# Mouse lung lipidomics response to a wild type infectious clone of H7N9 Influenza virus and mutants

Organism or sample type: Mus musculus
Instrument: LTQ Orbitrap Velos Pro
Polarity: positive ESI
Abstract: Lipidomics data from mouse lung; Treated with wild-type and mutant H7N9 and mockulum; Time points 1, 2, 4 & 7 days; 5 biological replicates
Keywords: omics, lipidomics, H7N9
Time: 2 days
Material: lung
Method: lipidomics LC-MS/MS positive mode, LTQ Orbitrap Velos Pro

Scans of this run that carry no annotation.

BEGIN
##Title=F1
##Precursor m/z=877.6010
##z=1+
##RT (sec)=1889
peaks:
219.0625(32), 336.2009(9), 346.1981(4), 364.1661(29)
396.1565(39), 470.1906(71), 526.2860(12), 554.4125(8)
558.2937(35), 576.2631(100), 614.4626(11), 632.3169(50)
660.4865(11), 688.3746(24), 716.5149(4), 772.5994(13)
776.5104(7), 791.5983(5), 859.6368(4)
END

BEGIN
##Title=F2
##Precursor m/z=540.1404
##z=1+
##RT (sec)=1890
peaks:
283.1141(4), 413.0664(5), 435.3628(9), 459.5146(7)
477.3884(38), 480.4295(6), 482.4571(6), 494.4669(6)
495.4633(29), 507.1986(22), 521.4401(14), 522.3923(39)
523.3001(100)
END

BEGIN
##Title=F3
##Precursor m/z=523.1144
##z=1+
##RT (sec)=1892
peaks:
184.0680(7), 207.0364(13), 223.0765(38), 223.9543(7)
224.9799(20), 240.2210(5), 281.0166(62), 282.1232(33)
283.1216(83), 297.1535(19), 298.0810(12), 299.0370(33)
300.0711(10), 301.0105(19), 392.2535(5), 403.4042(4)
409.0051(4), 435.4017(6), 441.1311(8), 459.4618(9)
462.3091(4), 463.3242(6), 464.3772(5), 477.4957(16)
478.4322(6), 486.6742(4), 487.4030(7), 504.4780(56)
505.2401(100), 506.2911(8), 507.2127(6)
END

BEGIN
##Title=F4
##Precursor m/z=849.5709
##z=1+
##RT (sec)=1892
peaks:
163.1110(15), 184.0723(11), 207.1732(5), 219.1730(100)
336.1899(37), 346.1758(7), 364.1842(11)
END

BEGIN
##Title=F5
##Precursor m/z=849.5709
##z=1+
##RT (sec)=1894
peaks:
219.0658(20), 364.2220(14), 396.1700(32), 470.2735(38)
502.3713(5), 526.1949(4), 558.2686(100), 576.2849(98)
614.2992(52), 632.3314(58), 664.5936(5), 688.4718(33)
720.4143(24), 762.6703(7), 772.6262(5), 776.4447(60)
831.6417(19), 832.5692(48)
END

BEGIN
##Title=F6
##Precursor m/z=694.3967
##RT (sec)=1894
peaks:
93.8918(5), 184.0723(100), 186.0020(4), 211.1823(5)
251.1902(5), 263.7756(4), 291.9155(5), 323.1961(5)
395.9376(5), 445.1964(5), 539.1525(6)
END

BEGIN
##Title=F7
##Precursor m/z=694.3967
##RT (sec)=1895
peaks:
184.0683(75), 211.1936(22), 215.2032(14), 369.2726(13)
501.4254(22), 505.3742(20), 509.6652(41), 522.6973(14)
527.4904(13), 549.3162(14), 551.5669(81), 553.5294(25)
555.6150(13), 573.8068(24), 575.5748(17), 579.6128(13)
600.4071(13), 606.1100(24), 609.3420(31), 613.6308(33)
618.6707(25), 621.5031(32), 631.6501(52), 632.5450(18)
634.3466(17), 636.6157(37), 637.5120(23), 638.3931(40)
648.5989(33), 649.4934(67), 650.2036(21), 658.5187(29)
660.5766(16), 675.5965(31), 676.5422(100), 677.7464(44)
END

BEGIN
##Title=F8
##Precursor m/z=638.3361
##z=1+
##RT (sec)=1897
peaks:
337.0222(6), 393.0841(10), 394.0880(8), 525.1766(12)
526.1803(37), 581.2389(17), 582.2425(100)
END

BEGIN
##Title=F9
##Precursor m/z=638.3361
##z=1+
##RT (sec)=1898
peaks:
431.0575(5), 581.2626(19), 582.2691(100), 621.3399(20)
END

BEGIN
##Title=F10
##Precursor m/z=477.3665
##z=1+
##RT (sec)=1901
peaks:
123.1354(5), 137.1476(5), 151.1302(5), 155.0305(5)
178.1766(5), 197.2144(6), 221.1690(5), 253.1812(6)
263.2697(5), 269.2401(5), 283.1974(9), 289.2335(9)
326.9478(6), 329.0723(7), 339.2932(6), 341.4091(4)
354.2222(5), 359.2388(5), 370.1322(6), 372.2084(6)
379.2753(5), 389.3608(10), 401.3548(5), 403.3698(20)
413.2979(6), 417.4157(28), 418.5148(5), 419.2336(11)
420.9939(23), 431.4031(11), 433.3320(5), 441.3595(8)
445.4669(7), 459.4661(100), 460.3608(29), 468.5559(6)
END

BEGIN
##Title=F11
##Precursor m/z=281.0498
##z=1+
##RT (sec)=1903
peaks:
105.0205(5), 123.1167(5), 151.0653(5), 169.1255(4)
179.1495(5), 207.1703(7), 221.0878(69), 223.0500(6)
235.2292(13), 239.1297(10), 245.2253(22), 262.2414(4)
263.1470(100), 264.1575(13)
END

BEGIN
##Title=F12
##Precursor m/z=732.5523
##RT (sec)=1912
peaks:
184.0243(84), 206.9998(6), 209.0456(6), 223.0286(18)
224.0259(9), 225.0142(8), 281.1120(11), 282.0468(7)
283.0294(7), 297.0513(18), 298.0727(5), 299.0275(8)
341.1033(6), 343.0106(5), 355.0667(23), 356.1094(16)
357.0834(27), 371.1000(39), 372.1089(22), 373.1276(46)
429.0759(45), 430.1387(39), 431.1193(81), 445.1111(38)
446.1438(32), 447.1258(100), 521.1891(11), 573.5521(5)
591.5394(7), 653.2299(12), 669.0820(66)
END

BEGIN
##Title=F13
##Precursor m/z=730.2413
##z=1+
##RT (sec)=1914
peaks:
206.9978(6), 222.9807(12), 267.0264(6), 280.9828(14)
297.0482(12), 341.0275(8), 355.0637(44), 371.0618(63)
429.0853(100), 445.1430(92), 519.2222(8), 651.1765(4)
667.1099(33)
END

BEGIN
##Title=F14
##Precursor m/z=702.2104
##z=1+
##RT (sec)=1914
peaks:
207.0503(8), 223.1064(25), 281.0417(20), 297.0597(21)
314.8406(7), 341.2347(5), 355.1843(28), 371.1087(60)
429.1265(93), 445.1501(100), 447.1267(4), 519.2287(10)
651.1388(13), 666.5837(12), 667.2234(96), 684.5957(10)
685.4049(7)
END

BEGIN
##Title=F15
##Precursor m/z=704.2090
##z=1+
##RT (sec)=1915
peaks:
184.0047(12), 185.0916(5), 207.0500(4), 223.0760(19)
225.1083(5), 281.1496(10), 283.0263(5), 297.2598(15)
315.3382(9), 316.9617(6), 341.2569(5), 342.2691(4)
355.1860(15), 356.0316(7), 357.1422(21), 371.0662(36)
372.1340(25), 373.1308(22), 374.0390(4), 429.1635(12)
430.2362(22), 431.1400(40), 445.1776(34), 446.1994(16)
447.1325(67), 519.2266(5), 653.2609(13), 667.9515(20)
669.1865(100), 686.6982(9), 687.4645(9)
END

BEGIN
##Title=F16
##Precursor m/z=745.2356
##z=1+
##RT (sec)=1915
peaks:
168.1749(18), 169.0915(20), 184.0093(67), 188.0707(26)
208.1593(18), 223.1701(13), 267.2479(14), 281.1725(31)
327.3007(14), 336.2803(15), 351.1709(36), 361.2836(20)
367.2400(17), 396.3109(15), 397.4219(21), 433.2162(42)
517.2802(17), 571.3696(14), 575.5720(18), 603.6626(20)
604.6152(15), 606.0801(16), 615.5361(17), 619.5505(27)
621.3040(13), 632.4657(15), 641.0758(30), 646.6929(14)
647.5327(38), 658.6454(30), 684.7131(26), 685.7036(22)
686.5345(71), 712.6890(17), 727.0460(91), 727.7074(100)
END

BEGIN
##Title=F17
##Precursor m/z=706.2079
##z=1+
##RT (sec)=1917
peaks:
184.0809(66), 223.1049(7), 225.0351(9), 316.1821(5)
316.8939(5), 356.0736(9), 358.1323(5), 371.2328(7)
372.1400(5), 373.1525(21), 374.1303(6), 375.0760(6)
430.1478(6), 431.1581(9), 432.1755(9), 433.1952(21)
445.2139(6), 446.4311(5), 447.2645(32), 448.0974(17)
449.1460(24), 521.3337(15), 534.5291(6), 619.0328(5)
623.5778(5), 643.8345(12), 645.4938(9), 647.3914(4)
648.4791(6), 655.0414(11), 661.6425(10), 671.2247(100)
687.5840(5), 688.6110(12), 689.4900(9)
END

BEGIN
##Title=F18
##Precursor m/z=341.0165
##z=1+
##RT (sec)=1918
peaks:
324.9854(37), 341.0163(100)
END

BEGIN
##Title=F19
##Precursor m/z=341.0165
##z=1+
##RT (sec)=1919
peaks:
123.0525(4), 199.0218(6), 256.3072(5), 267.2171(10)
280.6879(4), 281.3000(11), 283.1942(9), 284.2022(7)
285.2567(5), 295.1100(10), 298.2343(4), 299.2899(14)
304.2605(5), 322.2720(13), 323.2977(98), 324.9119(100)
325.9807(16)
END

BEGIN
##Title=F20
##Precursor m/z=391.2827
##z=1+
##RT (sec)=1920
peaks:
71.0993(12), 113.0909(31), 148.9623(90), 167.0048(21)
261.1093(20), 279.0817(100), 373.3072(6)
END

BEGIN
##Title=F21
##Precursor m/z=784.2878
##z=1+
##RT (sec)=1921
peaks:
183.9708(76), 184.9866(20), 207.9566(19), 329.2293(8)
364.2243(35), 395.2123(13), 403.4515(8), 421.1735(100)
421.9418(11), 429.1368(20), 445.2077(17), 485.2330(8)
497.3186(7), 565.2724(7), 577.8350(7), 599.4628(71)
600.5602(10), 611.1177(18), 618.7510(7), 625.6223(7)
643.6429(79), 659.5125(7), 666.8623(18), 684.6135(10)
685.6713(12), 696.6190(10), 697.7186(11), 721.7137(10)
724.6998(30), 725.6688(35), 740.2981(10), 741.5117(15)
748.5931(12), 765.6586(19), 766.5198(76), 767.5566(12)
END

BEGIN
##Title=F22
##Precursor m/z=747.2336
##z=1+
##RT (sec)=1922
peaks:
183.9793(100), 185.0638(10), 388.2851(7), 463.3655(6)
490.3558(6), 649.5833(12), 687.5939(11), 703.5234(5)
728.7070(15), 729.6050(17), 730.8203(7)
END

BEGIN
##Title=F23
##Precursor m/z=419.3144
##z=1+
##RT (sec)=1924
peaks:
85.0895(18), 113.1302(10), 127.0449(60), 141.1281(12)
148.9272(5), 261.0419(16), 275.0415(100), 279.0835(5)
289.0324(19), 293.1086(22), 307.1243(5)
END

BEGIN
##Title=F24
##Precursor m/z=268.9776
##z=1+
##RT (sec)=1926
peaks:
95.0853(2), 97.1004(1), 104.9919(1), 109.1008(2)
121.1004(1), 123.1167(1), 135.1176(1), 137.1321(1)
149.1316(1), 217.9843(1), 251.2003(2), 252.9619(1)
268.9772(100)
END

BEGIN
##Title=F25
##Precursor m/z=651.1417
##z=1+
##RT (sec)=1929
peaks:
184.0836(30), 185.0596(13), 195.0160(13), 206.9825(15)
221.0018(35), 224.9743(13), 233.1960(13), 299.1776(23)
311.1433(17), 341.3781(43), 355.0083(49), 395.2813(12)
405.2787(13), 419.3769(15), 429.1504(20), 445.2021(32)
463.3825(25), 466.1141(24), 489.1151(26), 505.4430(17)
545.7242(17), 547.8890(14), 553.4941(14), 563.1522(11)
565.6456(12), 587.5934(20), 590.7988(22), 591.6543(20)
592.3087(15), 593.4093(28), 595.2351(63), 605.5706(36)
606.4146(31), 621.8433(14), 632.7711(32), 633.5291(100)
END

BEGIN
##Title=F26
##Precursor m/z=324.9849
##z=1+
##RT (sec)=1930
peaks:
137.1386(4), 167.0762(5), 233.1430(6), 239.2620(5)
265.1793(10), 266.1619(4), 267.1718(13), 268.1829(7)
269.2706(6), 270.1599(5), 279.2714(17), 280.2108(8)
289.3389(9), 293.2491(5), 306.2926(16), 307.2762(100)
308.1193(7)
END

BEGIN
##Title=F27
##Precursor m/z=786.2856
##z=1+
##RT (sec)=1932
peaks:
184.0929(60), 185.9254(7), 208.0391(7), 352.4265(6)
422.2941(13), 423.3569(11), 475.3152(8), 491.4577(7)
505.3112(15), 600.6133(12), 601.5979(100), 603.0320(10)
611.5184(7), 612.2106(7), 621.8741(6), 626.6610(8)
644.6759(25), 645.5778(28), 650.5288(7), 657.0359(7)
661.5974(16), 665.6246(8), 669.0189(27), 671.8590(9)
687.7111(12), 688.8231(7), 692.7563(8), 723.4067(11)
726.1963(29), 727.2922(21), 728.2706(6), 742.5632(6)
743.6650(10), 750.9498(7), 767.7094(46), 768.7129(37)
END

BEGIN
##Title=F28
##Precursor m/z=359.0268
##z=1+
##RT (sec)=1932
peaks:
109.0942(11), 135.8406(12), 197.2387(14), 287.0062(48)
288.0059(25), 289.0037(100)
END

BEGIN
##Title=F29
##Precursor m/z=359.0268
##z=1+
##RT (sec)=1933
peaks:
91.1076(5), 138.9212(11), 151.0339(10), 181.2015(10)
185.0738(7), 205.1646(7), 211.2414(8), 213.0739(7)
227.0430(5), 228.0662(7), 245.2878(7), 248.0966(7)
256.2990(11), 261.2253(5), 268.3294(6), 269.1006(30)
270.2125(39), 271.0211(54), 272.0061(5), 273.2448(6)
282.2708(14), 285.1245(10), 295.2120(10), 296.3430(38)
299.1381(17), 303.3771(10), 313.3384(34), 314.2736(43)
315.3007(8), 317.2638(24), 323.1747(16), 327.3081(12)
341.3011(100), 342.3139(45), 349.8510(7), 350.7263(10)
END

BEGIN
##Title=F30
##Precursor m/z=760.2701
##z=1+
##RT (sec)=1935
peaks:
184.0068(100), 185.1085(10), 281.1015(18), 282.1803(6)
283.1311(7), 341.1238(5), 353.3925(6), 355.1286(6)
371.2211(6), 429.1938(8), 430.2857(9), 431.3911(5)
456.4469(5), 475.1748(4), 503.2701(9), 504.2133(9)
505.2135(25), 519.1769(4), 575.5817(16), 614.4464(4)
619.4384(10), 662.6281(6), 699.9814(5), 742.6801(16)
743.6865(9)
END
